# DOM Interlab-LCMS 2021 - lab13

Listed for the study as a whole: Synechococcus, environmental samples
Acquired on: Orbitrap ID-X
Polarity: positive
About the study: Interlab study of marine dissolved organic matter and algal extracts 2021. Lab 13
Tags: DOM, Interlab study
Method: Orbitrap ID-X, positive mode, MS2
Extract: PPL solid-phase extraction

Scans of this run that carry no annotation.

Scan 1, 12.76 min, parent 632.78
# MZ  rel_int (%)
91.15  25
173.54  23
223.28  64
285.29  42
355.42  66
357.40  70
359.38  100
360.39  26
371.47  46
415.45  45

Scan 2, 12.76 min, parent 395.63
# MZ  rel_int (%)
89.15  9
95.18  7
109.21  7
133.22  6
195.32  10
196.32  6
345.58  8
354.76  9
395.63  100
395.67  21

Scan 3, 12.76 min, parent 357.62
# MZ  rel_int (%)
81.15  43
95.18  43
109.21  35
121.22  35
203.33  41
279.51  41
289.50  41
293.50  42
307.53  100
309.55  35

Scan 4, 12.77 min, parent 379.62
# MZ  rel_int (%)
81.15  4
89.15  26
123.24  4
133.22  12
173.54  9
195.32  42
335.61  4
347.60  4
379.62  100
379.66  5

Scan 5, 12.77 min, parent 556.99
# MZ  rel_int (%)
89.15  100
90.15  23
133.22  61
134.22  28
135.22  10
177.29  20
371.60  19
372.60  50
373.60  73
374.61  18

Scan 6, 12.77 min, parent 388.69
# MZ  rel_int (%)
81.15  25
95.18  33
129.22  25
139.25  53
171.31  65
262.48  25
290.51  56
294.54  66
308.54  100
340.59  81

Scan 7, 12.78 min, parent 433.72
# MZ  rel_int (%)
69.14  12
95.18  14
109.21  20
121.22  11
143.21  22
157.28  16
171.31  100
173.54  27
199.33  51
229.37  67

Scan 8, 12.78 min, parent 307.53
# MZ  rel_int (%)
71.16  25
81.15  27
95.18  19
107.19  19
149.24  26
173.54  20
177.30  26
247.45  24
275.47  100
307.53  53

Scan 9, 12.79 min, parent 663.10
# MZ  rel_int (%)
125.22  7
135.21  8
152.26  7
170.29  64
173.54  17
244.40  18
313.58  52
314.59  11
482.86  100
483.87  36

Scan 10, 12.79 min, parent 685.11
# MZ  rel_int (%)
95.18  4
109.21  4
146.85  4
146.86  3
210.32  9
428.61  5
497.80  13
498.81  5
685.04  6
685.11  100

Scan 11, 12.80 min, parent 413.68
# MZ  rel_int (%)
109.21  16
121.22  16
173.54  20
191.37  19
319.58  24
331.55  18
349.62  32
365.63  13
413.64  23
413.68  100

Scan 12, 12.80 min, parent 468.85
# MZ  rel_int (%)
89.15  58
130.22  5
133.22  42
177.29  15
283.46  100
284.46  12
451.81  4
468.85  5

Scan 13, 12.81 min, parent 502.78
# MZ  rel_int (%)
81.15  11
95.18  16
109.21  11
121.22  8
123.24  8
135.25  8
173.55  20
470.72  17
502.78  100
502.82  18

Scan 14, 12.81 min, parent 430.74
# MZ  rel_int (%)
81.15  17
95.18  16
109.21  14
289.50  15
321.56  15
331.55  65
332.56  13
363.61  41
381.64  12
430.75  100

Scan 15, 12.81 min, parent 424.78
# MZ  rel_int (%)
89.15  47
130.22  5
133.22  39
177.29  7
239.39  100
240.39  8

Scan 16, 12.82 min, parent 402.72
# MZ  rel_int (%)
95.18  22
109.21  27
129.15  100
139.14  22
157.17  54
185.26  77
303.53  23
307.57  30
321.56  30
353.62  30

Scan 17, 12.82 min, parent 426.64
# MZ  rel_int (%)
89.15  100
90.15  25
133.22  58
134.22  34
135.25  20
239.39  57
240.39  93
241.39  84
251.45  20
426.64  78

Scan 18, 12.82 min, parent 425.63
# MZ  rel_int (%)
89.15  73
90.15  14
130.22  7
133.22  55
134.22  20
177.29  8
239.39  100
240.39  84
365.56  7
425.64  31

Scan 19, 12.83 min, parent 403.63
# MZ  rel_int (%)
129.15  100
157.17  64
185.26  59
203.33  46
263.46  88
295.52  58
327.58  31
363.61  48
373.63  38
403.65  56

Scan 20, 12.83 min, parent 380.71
# MZ  rel_int (%)
89.15  44
133.22  28
151.25  5
177.29  6
195.32  100
196.32  8

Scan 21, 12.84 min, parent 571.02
# MZ  rel_int (%)
87.13  8
89.15  100
133.22  88
173.54  19
177.29  27
371.60  95
372.60  21
553.98  15
570.87  13
571.02  28

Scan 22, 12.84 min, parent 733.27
# MZ  rel_int (%)
87.13  16
89.15  100
133.22  69
173.54  12
177.29  24
547.88  35
548.88  15
716.23  14
717.24  10
733.28  67

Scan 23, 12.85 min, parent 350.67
# MZ  rel_int (%)
71.16  52
85.19  31
89.15  59
95.18  13
133.22  21
151.25  100
185.34  12
291.52  13
319.54  26
333.63  29

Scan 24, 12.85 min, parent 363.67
# MZ  rel_int (%)
71.16  7
89.15  100
109.21  6
130.22  9
133.22  48
151.25  15
177.29  8
195.32  95
196.32  6
363.61  31

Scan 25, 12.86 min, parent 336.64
# MZ  rel_int (%)
59.11  9
71.16  8
89.15  70
117.17  31
133.22  11
151.25  100
173.54  6
179.27  8
221.37  24
305.51  10

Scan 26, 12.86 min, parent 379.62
# MZ  rel_int (%)
89.15  46
133.22  26
151.25  5
177.29  6
195.32  100
363.67  4
379.62  34

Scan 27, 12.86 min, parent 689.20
# MZ  rel_int (%)
85.19  11
87.13  11
89.15  100
133.22  88
173.54  14
177.29  29
503.81  35
672.16  21
673.17  11
689.20  62

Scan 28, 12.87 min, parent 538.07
# MZ  rel_int (%)
173.54  17
204.24  5
281.57  34
282.56  100
283.56  24
299.60  38
300.61  8
537.82  6
537.87  19
538.07  33

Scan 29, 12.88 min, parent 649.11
# MZ  rel_int (%)
89.15  33
95.18  22
133.22  51
133.23  20
173.54  27
173.55  100
305.55  26
632.07  27
649.01  43
649.11  26

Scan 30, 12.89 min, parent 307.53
# MZ  rel_int (%)
67.12  17
81.15  18
107.16  28
107.19  34
125.22  29
149.24  41
203.33  37
257.45  17
275.47  100
307.53  22

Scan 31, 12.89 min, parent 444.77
# MZ  rel_int (%)
109.21  98
133.23  69
151.26  73
173.55  55
183.32  63
201.35  100
211.34  64
319.58  49
347.60  92
379.66  52

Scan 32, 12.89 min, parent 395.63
# MZ  rel_int (%)
89.15  23
95.18  10
133.22  12
195.32  30
196.32  20
331.56  16
363.61  15
378.71  27
395.63  100
395.67  26

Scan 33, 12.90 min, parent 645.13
# MZ  rel_int (%)
85.19  11
89.15  100
130.22  11
133.22  76
177.29  27
257.50  9
459.74  38
628.09  34
629.10  13
645.13  62

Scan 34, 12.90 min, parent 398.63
# MZ  rel_int (%)
95.18  18
109.21  11
121.22  8
123.24  7
149.17  16
163.31  9
354.59  26
362.57  9
380.60  22
398.63  100

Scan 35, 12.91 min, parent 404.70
# MZ  rel_int (%)
83.17  31
97.20  21
111.19  27
125.22  34
189.30  100
203.33  97
217.36  26
231.39  46
245.42  47
373.63  45

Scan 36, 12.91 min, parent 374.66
# MZ  rel_int (%)
95.18  12
111.15  15
237.46  19
265.48  32
275.47  14
293.50  82
294.51  14
311.53  100
312.53  19
325.56  34

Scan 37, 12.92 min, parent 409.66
# MZ  rel_int (%)
81.15  5
89.15  7
95.18  4
161.29  4
173.55  4
195.32  8
279.51  4
377.64  4
409.66  100
409.70  17

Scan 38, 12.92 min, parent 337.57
# MZ  rel_int (%)
89.15  16
109.21  4
135.25  4
151.25  20
152.25  9
221.37  100
222.38  9
305.51  11
305.55  8
337.61  6

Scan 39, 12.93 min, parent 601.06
# MZ  rel_int (%)
85.19  11
89.15  100
130.21  9
133.22  73
177.29  25
257.50  9
415.67  37
584.02  38
585.03  18
601.06  43

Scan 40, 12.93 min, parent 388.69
# MZ  rel_int (%)
81.15  42
95.18  45
109.21  34
261.48  40
279.51  35
289.50  62
293.54  79
307.53  100
325.56  72
339.59  70

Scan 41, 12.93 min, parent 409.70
# MZ  rel_int (%)
81.15  4
89.15  10
95.18  8
109.21  4
133.22  4
195.32  11
223.39  4
377.64  5
409.66  100
409.70  21

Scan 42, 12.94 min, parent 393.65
# MZ  rel_int (%)
71.16  9
85.19  5
89.15  24
109.21  4
133.22  20
173.54  10
195.32  53
377.70  23
393.65  100
393.69  4

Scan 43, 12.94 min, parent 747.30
# MZ  rel_int (%)
87.13  11
89.15  100
133.22  80
173.54  22
173.55  14
177.29  25
547.88  52
548.88  17
731.27  5
747.31  52

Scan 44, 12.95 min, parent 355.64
# MZ  rel_int (%)
69.14  12
83.17  12
95.18  22
173.54  24
287.52  13
305.55  45
323.58  12
341.61  11
355.60  12
355.63  100

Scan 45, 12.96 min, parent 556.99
# MZ  rel_int (%)
85.19  17
89.15  100
130.22  9
133.22  82
177.29  26
257.50  12
371.60  43
539.95  51
540.96  28
556.99  35

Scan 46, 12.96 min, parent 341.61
# MZ  rel_int (%)
83.17  8
95.18  10
109.21  8
173.54  11
263.50  23
291.52  100
292.53  13
309.55  8
341.60  49
341.74  14

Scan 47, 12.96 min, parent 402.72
# MZ  rel_int (%)
81.15  36
95.18  51
109.21  37
123.24  46
187.32  30
303.53  44
307.57  100
321.56  48
335.59  35
353.62  92

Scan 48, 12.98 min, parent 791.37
# MZ  rel_int (%)
87.13  14
89.15  83
130.21  8
131.20  8
133.22  100
173.54  25
177.29  36
591.94  71
592.95  31
791.37  58

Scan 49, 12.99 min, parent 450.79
# MZ  rel_int (%)
71.16  21
89.15  84
109.21  15
133.22  49
215.34  100
243.40  44
283.46  20
289.45  19
450.74  30
450.77  33

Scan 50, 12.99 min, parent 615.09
# MZ  rel_int (%)
87.13  7
89.15  100
130.22  10
133.22  98
177.29  31
221.36  6
415.67  94
416.67  22
598.05  7
615.09  48

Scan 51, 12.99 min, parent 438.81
# MZ  rel_int (%)
71.16  4
89.15  52
133.22  44
151.25  5
177.29  8
239.39  100
240.39  8
421.77  14
438.94  4

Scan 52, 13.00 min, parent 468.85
# MZ  rel_int (%)
71.16  17
85.19  17
89.15  100
133.22  64
177.29  22
257.50  13
283.46  45
451.81  83
452.81  25
468.85  10

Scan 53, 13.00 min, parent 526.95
# MZ  rel_int (%)
89.15  80
133.22  77
134.22  5
177.29  18
239.39  4
283.46  5
327.53  100
328.53  24
509.91  5
526.95  15

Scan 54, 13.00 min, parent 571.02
# MZ  rel_int (%)
89.15  100
133.22  83
134.22  5
177.29  28
283.46  5
327.53  7
371.60  94
372.60  23
553.98  7
571.02  26

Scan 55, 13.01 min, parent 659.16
# MZ  rel_int (%)
87.13  8
89.15  99
130.22  10
133.22  100
134.22  6
177.29  29
221.36  7
459.74  78
460.74  16
659.16  44

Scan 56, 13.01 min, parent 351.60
# MZ  rel_int (%)
71.16  7
89.15  16
151.25  23
152.25  11
173.54  7
249.43  12
291.52  41
319.54  100
320.55  17
334.64  10

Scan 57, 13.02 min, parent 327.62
# MZ  rel_int (%)
71.13  100
71.16  6
72.12  59
89.16  46
95.18  5
282.56  47
283.56  6
299.60  6
327.63  13
327.71  15

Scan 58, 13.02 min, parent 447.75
# MZ  rel_int (%)
81.15  22
109.21  20
123.24  19
157.28  28
171.31  100
173.54  43
213.36  78
241.42  27
243.40  76
257.43  40

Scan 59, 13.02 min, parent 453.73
# MZ  rel_int (%)
81.15  24
89.15  82
95.18  27
109.21  35
133.22  53
173.54  24
173.55  25
239.39  100
240.39  50
453.73  90

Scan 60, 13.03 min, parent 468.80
# MZ  rel_int (%)
71.16  17
85.19  13
89.15  100
133.22  60
177.29  22
257.50  11
283.46  59
451.81  71
452.81  16
468.85  10

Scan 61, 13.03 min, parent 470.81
# MZ  rel_int (%)
71.16  28
89.15  100
109.21  34
133.22  49
134.22  26
173.54  49
284.46  36
285.46  35
429.69  41
453.82  80

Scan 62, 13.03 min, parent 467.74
# MZ  rel_int (%)
71.16  13
85.19  11
89.15  100
133.22  63
177.29  24
239.39  7
257.50  9
283.46  73
451.81  75
467.76  6

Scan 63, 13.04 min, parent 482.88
# MZ  rel_int (%)
89.15  63
130.22  6
133.22  48
177.29  16
195.32  4
239.39  4
283.46  100
284.46  14
465.84  6
482.88  6

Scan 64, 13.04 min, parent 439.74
# MZ  rel_int (%)
89.15  88
90.15  16
133.22  60
134.22  16
152.22  14
173.54  20
239.39  100
240.39  66
422.77  13
439.74  26

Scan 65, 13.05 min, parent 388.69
# MZ  rel_int (%)
95.18  10
237.46  12
279.51  19
289.50  20
307.53  100
308.54  20
325.56  90
326.56  18
339.59  33
340.59  7

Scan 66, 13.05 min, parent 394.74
# MZ  rel_int (%)
71.16  10
89.15  60
133.22  34
151.25  6
177.29  8
195.32  100
196.32  8
363.67  7
377.70  16
394.66  19

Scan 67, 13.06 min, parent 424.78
# MZ  rel_int (%)
71.16  20
85.19  13
89.15  85
130.22  9
133.22  58
177.29  13
239.39  42
257.50  9
407.74  100
408.74  19

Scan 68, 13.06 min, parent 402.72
# MZ  rel_int (%)
81.15  22
95.18  34
109.21  22
275.51  26
293.54  20
303.53  54
307.57  57
321.56  100
322.57  21
353.62  71

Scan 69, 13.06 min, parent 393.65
# MZ  rel_int (%)
71.16  5
89.15  26
133.22  16
151.25  4
177.29  4
195.32  53
363.67  9
377.70  10
393.65  100
393.69  4

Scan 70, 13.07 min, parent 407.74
# MZ  rel_int (%)
71.16  10
89.15  44
133.22  23
195.32  15
215.34  8
216.35  8
239.39  9
363.67  7
407.68  100
407.74  6

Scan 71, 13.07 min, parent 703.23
# MZ  rel_int (%)
87.13  9
89.15  100
90.15  14
133.22  83
134.22  16
173.55  9
177.29  28
503.81  29
504.81  54
505.82  15

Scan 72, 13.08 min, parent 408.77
# MZ  rel_int (%)
71.16  13
85.19  10
89.15  67
133.22  40
151.25  9
177.29  11
195.32  86
363.67  35
408.69  100
408.77  15

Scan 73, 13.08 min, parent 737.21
# MZ  rel_int (%)
173.54  22
173.55  28
227.35  7
245.38  31
301.47  40
302.47  6
313.59  100
314.59  33
539.93  66
540.94  32

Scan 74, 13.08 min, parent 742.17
# MZ  rel_int (%)
95.18  6
173.54  20
173.55  13
242.44  4
341.61  8
387.13  5
495.49  5
497.81  11
610.40  5
742.18  100

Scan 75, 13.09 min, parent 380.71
# MZ  rel_int (%)
71.16  27
85.19  17
89.15  100
130.22  11
133.22  46
151.25  6
177.29  11
195.32  52
363.67  85
364.68  19

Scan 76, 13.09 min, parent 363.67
# MZ  rel_int (%)
71.16  24
85.19  16
89.15  100
107.18  5
133.22  34
151.25  7
173.54  5
177.29  9
195.32  32
363.67  15

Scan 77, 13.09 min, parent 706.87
# MZ  rel_int (%)
91.15  50
173.54  39
223.29  53
355.42  77
359.39  90
415.45  100
416.45  41
480.92  62
489.54  43
707.11  40

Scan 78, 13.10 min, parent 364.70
# MZ  rel_int (%)
71.16  28
85.19  13
89.15  100
90.15  23
133.22  38
151.25  29
185.34  88
195.32  19
196.32  13
364.68  15

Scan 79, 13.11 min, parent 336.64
# MZ  rel_int (%)
71.16  28
85.19  19
89.15  100
107.18  5
130.22  9
133.22  31
151.25  85
257.50  4
319.60  46
320.61  8

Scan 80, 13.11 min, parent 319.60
# MZ  rel_int (%)
71.16  33
85.19  19
89.15  100
133.22  21
151.25  43
279.37  5

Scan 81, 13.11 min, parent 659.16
# MZ  rel_int (%)
87.13  8
89.15  100
133.22  85
134.22  5
177.29  30
221.36  6
415.67  4
459.74  85
460.74  22
659.16  48

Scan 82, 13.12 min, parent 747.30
# MZ  rel_int (%)
87.13  11
89.15  100
90.15  11
133.22  81
134.22  14
173.54  38
177.29  24
547.88  24
548.88  49
549.89  13

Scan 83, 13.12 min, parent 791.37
# MZ  rel_int (%)
87.13  10
89.15  80
133.22  100
146.85  6
173.55  7
177.29  42
591.95  65
592.95  35
698.49  5
791.37  56

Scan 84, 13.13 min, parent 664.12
# MZ  rel_int (%)
173.54  22
369.36  4
495.76  14
496.76  4
548.17  4
551.87  5
608.00  4
664.02  10
664.07  7
664.12  100

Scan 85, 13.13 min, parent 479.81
# MZ  rel_int (%)
71.16  5
89.15  61
133.22  48
163.24  6
173.54  6
177.29  14
239.39  4
283.46  100
285.49  5
465.84  21

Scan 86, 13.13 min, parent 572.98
# MZ  rel_int (%)
89.15  100
90.15  21
133.22  64
134.22  27
177.29  16
371.60  22
372.60  38
373.60  49
572.93  16
573.03  15

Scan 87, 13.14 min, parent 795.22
# MZ  rel_int (%)
111.00  8
133.13  8
173.54  100
209.32  23
217.41  10
237.35  42
545.80  12
597.68  14
779.18  12
786.46  13

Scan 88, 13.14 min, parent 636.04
# MZ  rel_int (%)
90.22  5
106.45  6
146.85  7
146.86  6
146.87  6
173.54  10
181.30  6
239.50  6
636.00  16
636.04  100

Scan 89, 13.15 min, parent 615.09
# MZ  rel_int (%)
89.15  100
130.22  11
133.22  100
173.54  7
177.29  30
221.36  7
371.60  6
415.67  94
416.67  20
615.09  39

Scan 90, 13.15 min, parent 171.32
# MZ  rel_int (%)
55.11  22
72.12  72
79.35  6
83.17  18
89.16  35
130.29  15
146.85  9
146.86  7
161.90  6
171.32  100

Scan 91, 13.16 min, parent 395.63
# MZ  rel_int (%)
81.15  24
89.15  67
109.21  26
133.22  42
173.55  28
195.32  100
196.32  55
378.71  33
395.63  31
395.67  44

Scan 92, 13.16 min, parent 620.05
# MZ  rel_int (%)
95.18  2
109.21  3
121.22  3
133.23  3
173.52  2
173.53  3
173.55  10
619.94  3
620.00  9
620.05  100

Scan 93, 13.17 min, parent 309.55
# MZ  rel_int (%)
67.12  16
69.14  17
81.11  13
81.15  22
93.16  20
95.14  19
107.19  19
151.26  26
161.29  15
277.49  100

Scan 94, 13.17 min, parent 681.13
# MZ  rel_int (%)
125.22  15
171.27  12
173.54  12
189.30  17
227.35  67
245.38  87
313.58  100
314.59  22
483.85  94
484.85  36

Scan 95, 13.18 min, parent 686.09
# MZ  rel_int (%)
139.21  2
173.54  4
173.55  7
274.15  2
299.27  2
429.60  7
497.80  14
498.81  2
686.03  3
686.10  100

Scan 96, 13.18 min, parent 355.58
# MZ  rel_int (%)
69.14  7
81.15  9
113.15  13
115.17  14
144.28  6
145.21  11
200.40  7
226.40  8
305.55  23
355.63  100

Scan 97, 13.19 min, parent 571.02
# MZ  rel_int (%)
89.15  92
130.22  8
133.22  83
134.22  5
177.29  28
221.36  6
327.53  4
371.60  100
372.60  26
571.02  29

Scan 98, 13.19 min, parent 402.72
# MZ  rel_int (%)
81.15  35
95.18  35
101.16  41
109.21  70
127.24  77
129.18  37
149.17  40
199.33  53
213.36  100
273.48  34

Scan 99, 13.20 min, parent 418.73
# MZ  rel_int (%)
83.17  27
97.20  29
111.19  26
125.22  48
185.30  26
189.30  85
203.33  100
245.42  60
259.45  51
387.66  50

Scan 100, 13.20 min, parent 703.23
# MZ  rel_int (%)
87.13  10
89.15  100
130.22  9
133.22  90
173.54  5
177.29  28
221.36  6
503.81  73
504.81  22
703.24  50

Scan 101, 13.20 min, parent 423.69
# MZ  rel_int (%)
89.15  32
109.21  4
133.22  25
195.32  5
239.39  58
407.74  9
423.42  22
423.62  10
423.69  100
423.73  13

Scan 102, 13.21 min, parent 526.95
# MZ  rel_int (%)
89.15  65
130.22  7
133.22  67
134.22  5
177.29  20
239.39  5
283.46  5
327.53  100
328.53  20
526.95  15

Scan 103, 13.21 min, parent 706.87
# MZ  rel_int (%)
91.15  42
173.54  53
223.29  54
285.29  66
299.36  35
345.32  41
355.42  66
359.39  71
415.45  100
416.45  36

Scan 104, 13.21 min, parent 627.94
# MZ  rel_int (%)
87.13  10
89.15  99
133.22  87
177.29  33
371.59  7
415.67  100
416.67  16
424.64  8
466.70  8
553.83  10

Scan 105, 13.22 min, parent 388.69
# MZ  rel_int (%)
95.18  13
111.15  12
173.54  12
251.49  17
279.51  21
289.50  22
307.53  48
325.56  100
326.56  22
339.59  25

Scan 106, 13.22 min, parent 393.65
# MZ  rel_int (%)
69.14  5
89.15  48
107.18  5
117.17  11
133.22  29
151.25  6
177.29  6
195.32  100
377.70  7
393.65  41

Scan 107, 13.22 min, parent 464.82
# MZ  rel_int (%)
89.15  14
133.22  8
215.34  6
229.37  100
230.38  10
257.43  13
283.46  10
303.48  18
335.54  6
464.77  10

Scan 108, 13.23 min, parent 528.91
# MZ  rel_int (%)
89.15  100
90.15  26
133.22  91
134.22  40
135.22  11
177.29  21
327.53  39
328.53  79
329.53  92
528.96  32

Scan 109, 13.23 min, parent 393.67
# MZ  rel_int (%)
89.15  44
117.17  5
133.22  27
151.25  5
177.29  5
195.32  100
377.70  4
393.65  12

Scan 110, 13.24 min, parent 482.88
# MZ  rel_int (%)
89.15  70
130.22  7
133.22  56
177.29  17
195.32  4
239.39  5
283.46  100
284.46  14
482.88  5

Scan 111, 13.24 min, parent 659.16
# MZ  rel_int (%)
87.13  9
89.15  100
133.22  92
134.22  6
177.29  31
221.36  9
459.74  92
460.74  21
659.08  5
659.16  58

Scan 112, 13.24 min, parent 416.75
# MZ  rel_int (%)
81.15  37
95.18  51
109.21  35
123.24  35
307.57  34
317.56  50
321.60  95
335.59  54
349.62  41
367.65  100

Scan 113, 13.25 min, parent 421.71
# MZ  rel_int (%)
87.13  4
89.15  36
113.21  3
133.22  26
173.54  8
177.29  4
195.32  10
239.39  34
421.71  100
421.75  4

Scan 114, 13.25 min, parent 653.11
# MZ  rel_int (%)
95.18  10
97.20  7
173.54  8
217.36  50
239.47  12
313.58  100
314.59  17
455.82  100
456.83  20
653.04  8

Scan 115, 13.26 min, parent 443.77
# MZ  rel_int (%)
81.15  30
134.20  100
141.27  29
173.54  27
279.51  37
287.49  54
371.63  30
384.67  53
426.76  27
427.74  70

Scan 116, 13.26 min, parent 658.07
# MZ  rel_int (%)
87.13  7
89.15  95
130.22  4
133.22  89
173.55  5
177.29  29
221.36  5
459.74  100
642.12  4
658.07  21

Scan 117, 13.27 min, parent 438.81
# MZ  rel_int (%)
89.15  43
130.22  5
133.22  39
177.29  7
239.39  100
240.39  9

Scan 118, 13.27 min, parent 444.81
# MZ  rel_int (%)
134.20  12
173.54  6
287.49  18
297.48  6
315.51  12
371.63  6
384.67  6
426.76  9
427.75  20
444.78  100
